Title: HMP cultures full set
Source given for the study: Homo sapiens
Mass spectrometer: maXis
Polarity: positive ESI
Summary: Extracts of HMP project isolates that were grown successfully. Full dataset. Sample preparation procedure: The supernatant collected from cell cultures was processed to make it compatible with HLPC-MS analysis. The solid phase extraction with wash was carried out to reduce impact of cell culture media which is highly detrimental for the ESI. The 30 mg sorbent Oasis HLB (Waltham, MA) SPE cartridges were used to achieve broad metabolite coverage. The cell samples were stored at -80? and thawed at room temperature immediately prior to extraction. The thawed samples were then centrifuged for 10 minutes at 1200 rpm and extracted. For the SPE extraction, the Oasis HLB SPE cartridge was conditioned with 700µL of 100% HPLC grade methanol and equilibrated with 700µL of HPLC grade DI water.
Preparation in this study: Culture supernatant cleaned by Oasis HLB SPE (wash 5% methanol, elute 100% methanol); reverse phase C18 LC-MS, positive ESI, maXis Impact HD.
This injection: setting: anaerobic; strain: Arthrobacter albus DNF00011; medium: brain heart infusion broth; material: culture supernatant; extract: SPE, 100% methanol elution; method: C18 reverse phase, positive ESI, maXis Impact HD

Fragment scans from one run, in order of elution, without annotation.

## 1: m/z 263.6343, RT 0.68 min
- 84.0434[94]
- 85.0449[5]
- 86.0949[29]
- 93.0427[4]
- 102.0562[8]
- 110.0699[100]
- 111.0748[5]
- 113.0692[7]
- 141.0670[12]
- 143.1171[9]
- 166.0614[10]
- 169.0617[5]
- 181.1082[4]
- 199.1129[8]
- 209.1041[8]
- 210.1056[9]
- 227.1118[65]
- 228.1167[7]
- 251.1534[8]
- 255.1291[10]

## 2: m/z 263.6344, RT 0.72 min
- 82.0666[6]
- 84.0434[89]
- 86.0967[18]
- 93.0420[8]
- 102.0523[7]
- 103.0733[5]
- 110.0706[100]
- 113.0684[8]
- 121.0811[6]
- 130.0849[4]
- 137.0288[4]
- 138.0657[7]
- 147.1077[6]
- 196.1129[6]
- 199.1146[12]
- 212.0981[4]
- 223.1567[5]
- 227.1134[41]
- 232.1163[7]
- 244.1561[5]

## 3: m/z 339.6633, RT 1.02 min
- 86.0582[39]
- 86.0966[5]
- 103.0534[6]
- 116.0703[5]
- 120.0799[100]
- 121.0854[7]
- 129.1020[5]
- 141.0635[6]
- 143.0795[6]
- 158.0903[7]
- 159.0785[4]
- 171.0733[4]
- 175.1173[16]
- 177.1010[97]
- 178.1057[12]
- 187.0688[4]
- 238.1175[20]
- 239.1008[12]

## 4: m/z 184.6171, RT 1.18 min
- 83.0589[10]
- 86.0950[27]
- 87.1002[5]
- 93.0447[15]
- 95.0599[4]
- 109.0612[5]
- 110.0708[100]
- 116.9727[4]
- 121.0370[7]
- 138.0661[11]
- 157.1265[4]
- 166.0634[12]
- 181.0742[5]

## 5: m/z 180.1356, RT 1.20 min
- 84.0802[100]
- 85.0806[26]
- 95.9730[8]
- 101.1017[14]
- 114.0929[11]
- 124.1157[9]
- 129.1016[47]
- 130.9519[15]
- 133.0717[7]
- 147.0867[10]
- 147.1142[44]
- 151.1194[9]
- 152.0700[8]

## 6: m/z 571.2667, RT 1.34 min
- 95.0583[2]
- 112.0837[2]
- 116.0715[3]
- 120.0790[3]
- 127.0847[9]
- 129.1001[3]
- 137.0710[2]
- 140.0827[3]
- 143.0798[4]
- 145.0729[2]
- 155.0833[10]
- 158.0903[5]
- 167.0813[22]
- 168.0822[2]
- 171.0687[2]
- 175.1178[2]
- 187.1057[3]
- 195.0737[2]
- 215.1131[4]
- 243.0846[6]
- 244.1242[3]
- 255.1488[8]
- 259.1375[2]
- 266.0955[2]
- 270.1454[2]
- 272.1714[2]
- 309.1308[2]
- 312.1703[4]
- 349.1571[2]
- 367.1552[3]
- 374.2054[2]
- 385.1859[3]
- 419.1974[2]
- 498.4994[2]
- 569.2972[3]
- 571.2657[100]

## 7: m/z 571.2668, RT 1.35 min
- 86.0934[4]
- 100.0517[3]
- 110.0678[3]
- 112.0865[3]
- 113.0732[4]
- 127.0851[10]
- 143.0800[4]
- 155.0796[5]
- 158.0840[5]
- 167.0853[13]
- 171.0757[3]
- 187.1119[9]
- 195.0763[4]
- 203.1401[3]
- 212.1360[3]
- 215.1103[3]
- 233.0963[3]
- 240.1071[3]
- 243.0792[8]
- 244.1235[3]
- 255.1406[10]
- 267.1458[4]
- 286.1071[5]
- 312.1648[7]
- 313.1642[6]
- 355.1299[3]
- 367.1578[4]
- 373.2105[4]
- 385.1719[5]
- 399.1907[3]
- 417.1392[3]
- 456.2503[3]
- 468.7203[3]
- 482.2196[3]
- 484.2654[3]
- 571.2636[100]

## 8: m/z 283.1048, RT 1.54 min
- 84.0439[11]
- 84.0800[8]
- 86.0949[12]
- 87.0967[8]
- 115.0542[11]
- 120.0577[9]
- 120.0806[10]
- 126.1076[7]
- 129.0985[7]
- 130.0675[7]
- 136.0769[11]
- 142.0739[13]
- 143.9579[6]
- 154.0757[8]
- 155.0462[7]
- 155.0781[7]
- 157.1008[9]
- 165.0902[13]
- 166.0861[11]
- 167.0741[7]
- 169.0742[7]
- 170.0612[9]
- 181.0139[10]
- 182.0585[10]
- 184.0769[8]
- 197.1349[17]
- 198.0558[12]
- 227.1656[9]
- 229.9973[7]
- 232.8718[5]
- 271.1020[11]
- 283.1066[100]

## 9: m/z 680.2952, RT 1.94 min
- 102.0521[22]
- 110.0696[14]
- 120.0789[14]
- 127.0388[14]
- 145.0466[16]
- 155.0824[18]
- 170.0376[14]
- 171.0777[100]
- 177.1029[21]
- 213.9488[16]
- 214.1176[27]
- 215.0546[15]
- 225.0547[14]
- 242.1072[24]
- 245.0827[16]
- 259.1445[32]
- 273.0673[14]
- 329.0927[14]
- 330.1725[17]
- 331.1643[34]
- 416.1855[38]
- 416.6866[14]
- 420.2072[18]
- 446.1987[18]
- 447.1949[16]
- 455.2368[32]
- 497.2175[87]
- 497.2637[18]
- 514.2156[14]
- 518.2302[24]
- 571.2704[14]
- 578.2396[52]
- 578.7468[20]
- 599.2676[27]
- 599.7795[17]
- 680.2939[20]

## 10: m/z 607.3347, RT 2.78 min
- 86.0951[10]
- 120.0806[5]
- 133.0607[5]
- 136.0751[17]
- 155.0805[11]
- 183.1493[12]
- 185.1636[11]
- 213.0872[8]
- 213.1598[9]
- 217.1334[12]
- 230.1129[100]
- 231.1170[13]
- 245.1273[7]
- 337.2226[8]
- 365.2160[8]
- 594.3262[7]

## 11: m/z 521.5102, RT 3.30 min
- 120.0803[22]
- 156.1300[14]
- 174.0433[15]
- 185.1340[12]
- 207.0068[12]
- 218.0920[13]
- 222.0321[16]
- 227.9103[15]
- 234.0562[13]
- 260.9255[13]
- 294.9262[12]
- 308.1464[15]
- 309.1787[100]
- 310.1798[32]
- 312.1826[12]
- 320.9152[12]
- 333.0780[14]
- 335.0661[15]
- 375.2263[12]
- 382.7276[12]
- 386.2110[12]
- 386.7223[19]
- 395.4818[21]
- 424.2396[12]
- 425.7071[14]
- 436.0712[12]
- 442.4755[12]
- 449.2127[14]
- 451.1319[15]
- 451.4851[28]
- 489.4925[19]
- 489.9947[13]
- 498.4966[21]
- 498.9794[12]
- 513.8354[14]
- 514.8133[12]

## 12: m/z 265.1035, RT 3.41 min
- 106.0650[7]
- 119.0843[7]
- 128.9889[5]
- 132.0894[9]
- 137.0728[5]
- 145.1089[6]
- 156.0790[7]
- 158.9973[9]
- 162.0465[6]
- 171.1187[4]
- 173.1346[4]
- 180.0958[8]
- 183.0074[3]
- 189.0058[5]
- 192.1136[6]
- 193.0902[5]
- 196.0255[8]
- 197.1334[11]
- 198.1267[5]
- 201.1659[5]
- 208.9730[8]
- 215.1239[11]
- 224.1238[12]
- 225.8808[4]
- 225.9744[3]
- 232.0515[9]
- 233.1321[41]
- 233.1741[8]
- 235.2397[6]
- 236.1336[7]
- 242.0470[8]
- 242.1367[15]
- 245.1370[15]
- 254.1971[6]
- 261.1154[5]
- 265.1041[100]

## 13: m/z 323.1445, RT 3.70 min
- 125.0700[7]
- 158.0411[7]
- 163.0740[6]
- 179.0792[9]
- 188.0252[5]
- 251.1047[6]
- 260.0658[6]
- 281.0846[4]
- 288.1193[6]
- 293.0079[6]
- 303.0363[3]
- 319.9741[7]
- 323.1457[100]

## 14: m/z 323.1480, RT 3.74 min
- 111.0831[8]
- 147.1160[9]
- 147.9718[4]
- 192.8836[5]
- 213.0130[6]
- 213.1849[4]
- 214.8479[7]
- 227.1010[11]
- 242.0222[6]
- 251.1249[6]
- 280.1743[8]
- 287.0018[10]
- 288.0208[6]
- 302.0789[5]
- 321.2031[7]
- 321.2289[8]
- 323.1471[100]

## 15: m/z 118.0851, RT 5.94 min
- 85.0165[18]
- 94.9442[11]
- 107.0031[14]
- 118.0844[100]

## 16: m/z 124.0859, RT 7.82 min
- 116.9637[3]
- 124.0859[100]

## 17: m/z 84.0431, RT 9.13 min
- 84.0434[100]

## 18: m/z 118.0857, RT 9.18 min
- 94.9426[65]
- 106.5212[49]
- 118.0843[100]

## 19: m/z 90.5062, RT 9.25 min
- 83.9979[86]
- 89.0047[100]

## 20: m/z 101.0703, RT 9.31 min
- 83.0840[26]
- 101.0717[100]

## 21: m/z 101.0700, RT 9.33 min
- 101.0713[100]

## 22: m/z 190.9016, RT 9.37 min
- 148.0872[52]
- 148.0986[49]
- 166.0973[51]
- 167.1174[29]
- 173.1051[36]
- 177.0166[30]
- 179.1199[46]
- 180.1113[31]
- 190.8980[100]

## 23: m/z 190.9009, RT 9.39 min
- 110.0715[32]
- 115.0706[29]
- 130.0613[26]
- 162.0450[30]
- 164.1203[37]
- 165.1107[32]
- 167.0595[28]
- 174.0549[32]
- 174.0980[34]
- 176.1208[37]
- 182.1268[25]
- 190.8998[100]

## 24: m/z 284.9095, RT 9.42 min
- 109.0964[89]
- 124.0754[56]
- 158.9512[73]
- 166.0924[56]
- 173.0781[49]
- 174.0986[58]
- 178.9682[58]
- 181.0645[55]
- 183.1114[53]
- 184.9898[60]
- 190.8983[53]
- 200.2020[53]
- 211.1047[56]
- 211.1439[98]
- 212.1136[62]
- 226.1789[58]
- 226.2174[58]
- 233.9048[60]
- 239.0651[69]
- 240.2308[91]
- 244.1561[53]
- 245.1274[100]
- 245.8779[82]
- 248.1415[53]
- 254.2469[78]
- 258.1383[75]
- 261.8883[69]
- 263.8903[69]
- 265.1916[53]
- 278.1373[58]
- 282.2866[93]

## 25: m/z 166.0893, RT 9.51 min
- 84.0601[18]
- 120.0783[100]
- 124.0832[56]
- 125.0846[12]
- 148.0890[20]
- 163.0984[14]

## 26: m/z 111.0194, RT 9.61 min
- 78.9973[79]
- 83.9954[31]
- 88.0033[96]
- 91.9885[32]
- 97.0085[100]

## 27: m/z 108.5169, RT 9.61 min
- 108.0787[100]

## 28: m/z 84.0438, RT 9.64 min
- 84.0434[100]

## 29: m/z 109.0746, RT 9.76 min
- 109.0747[100]

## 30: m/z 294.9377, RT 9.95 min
- 86.0927[7]
- 90.9755[100]
- 97.0921[16]
- 99.0310[10]
- 99.0775[8]
- 100.1077[9]
- 117.9584[11]
- 120.0878[13]
- 125.0679[13]
- 130.0572[8]
- 139.1551[9]
- 158.9579[30]
- 170.1059[21]
- 172.1099[12]
- 197.0894[5]
- 198.2267[11]
- 212.1025[6]
- 226.1138[10]
- 226.9489[18]
- 235.1374[8]
- 237.0900[9]
- 237.2631[10]
- 250.2116[6]
- 255.2844[4]
- 275.1222[6]
- 278.1630[6]
- 278.2118[13]

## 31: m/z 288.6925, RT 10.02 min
- 86.1009[10]
- 108.0622[5]
- 110.0753[100]
- 111.0592[5]
- 116.0527[5]
- 116.0739[39]
- 119.0707[8]
- 124.0932[5]
- 126.1013[6]
- 138.0714[11]
- 141.0498[6]
- 154.9707[5]
- 161.1197[11]
- 167.9750[5]
- 178.1385[12]
- 179.1156[7]
- 189.0734[5]
- 190.8760[5]
- 193.8693[5]
- 199.8733[5]
- 201.8685[4]
- 207.1456[5]
- 210.8607[5]
- 218.8800[5]
- 220.9504[5]
- 223.1653[29]
- 223.9027[5]
- 235.8878[7]
- 235.9106[5]
- 236.9029[5]
- 248.8565[5]
- 251.1583[22]
- 252.1501[5]
- 252.1661[5]
- 259.1920[6]
- 282.8957[5]
